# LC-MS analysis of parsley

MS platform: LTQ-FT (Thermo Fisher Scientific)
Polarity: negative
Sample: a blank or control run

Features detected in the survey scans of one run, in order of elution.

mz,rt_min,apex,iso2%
956.859,104.81,3.0e3,-
651.558,104.81,2.9e3,-
665.502,104.81,2.0e3,-
537.348,104.81,2.0e3,-
723.542,104.81,1.9e3,-
479.411,104.81,1.7e3,-
440.383,104.81,1.6e3,-
381.024,104.86,3.1e3,-
920.799,104.86,2.9e3,-
523.438,104.86,2.7e3,-
995.941,104.86,2.4e3,-
539.468,104.86,2.4e3,-
1077.839,104.86,2.1e3,-
844.095,104.86,2.1e3,-
679.625,104.86,2.1e3,-
273.135,104.86,2.0e3,-
449.240,104.86,1.8e3,-
315.145,104.86,1.7e3,-
954.587,104.86,1.4e3,-
408.269,104.90,2.8e3,-
607.568,104.90,2.5e3,-
564.726,104.90,2.3e3,-
380.977,104.90,2.3e3,-
520.092,104.90,2.2e3,-
424.987,104.94,2.7e3,-
719.657,104.94,2.6e3,-
793.514,104.94,2.3e3,-
1118.879,104.94,2.2e3,-
565.412,104.94,2.2e3,-
593.479,104.94,2.0e3,-
559.888,104.94,2.0e3,-
591.573,104.94,1.8e3,-
655.480,104.94,1.8e3,-
663.594,104.94,1.7e3,-
621.583,104.94,1.6e3,-
552.505,104.98,2.8e3,-
441.997,104.98,2.6e3,-
480.816,104.98,2.6e3,-
409.262,104.98,2.4e3,-
356.443,104.98,2.2e3,-
146.938,105.13,2.8e3,-
611.662,105.13,1.5e3,-
702.647,105.13,1.1e3,-
1068.512,105.17,3.1e3,-
955.446,105.17,3.0e3,-
976.481,105.17,2.8e3,-
292.869,105.17,2.4e3,-
340.855,105.17,2.3e3,-
407.782,105.17,2.2e3,-
623.645,105.17,2.1e3,-
665.581,105.17,2.1e3,-
1205.961,105.17,1.8e3,-
738.574,105.17,1.7e3,-
1122.408,105.17,1.6e3,-
261.851,105.17,1.5e3,-
406.793,105.17,1.3e3,-
553.103,105.17,1.3e3,-
1112.927,105.17,1.2e3,-
883.441,105.17,9.5e2,-
336.851,105.17,8.5e2,-
918.583,105.21,3.2e3,-
778.643,105.21,3.1e3,-
338.863,105.21,3.1e3,-
1249.302,105.21,2.6e3,-
1101.375,105.21,2.6e3,-
739.580,105.21,2.6e3,-
353.849,105.21,2.3e3,-
811.513,105.21,2.2e3,-
841.504,105.21,2.2e3,-
625.726,105.21,2.0e3,-
846.579,105.21,2.0e3,-
780.645,105.21,1.9e3,-
188.933,105.21,1.9e3,-
477.716,105.21,1.9e3,-
1033.441,105.21,1.8e3,-
989.430,105.21,1.8e3,-
758.543,105.21,1.7e3,-
624.729,105.21,1.7e3,-
980.478,105.21,1.7e3,-
218.869,105.21,1.6e3,-
1175.300,105.21,1.6e3,-
1029.371,105.21,1.6e3,-
308.809,105.21,1.6e3,-
1211.442,105.21,1.5e3,-
218.868,105.21,1.5e3,-
463.716,105.21,1.3e3,-
356.445,105.21,1.3e3,-
326.830,105.21,1.3e3,-
435.722,105.21,1.2e3,-
718.603,105.21,1.2e3,-
699.571,105.21,1.2e3,-
424.992,105.21,1.1e3,-
352.799,105.21,8.8e2,-
770.658,105.21,8.5e2,-
736.652,105.25,3.1e3,-
613.882,105.25,2.9e3,-
690.612,105.25,2.7e3,-
1004.517,105.25,1.7e3,-
813.583,105.25,1.4e3,-
734.609,105.25,1.4e3,-
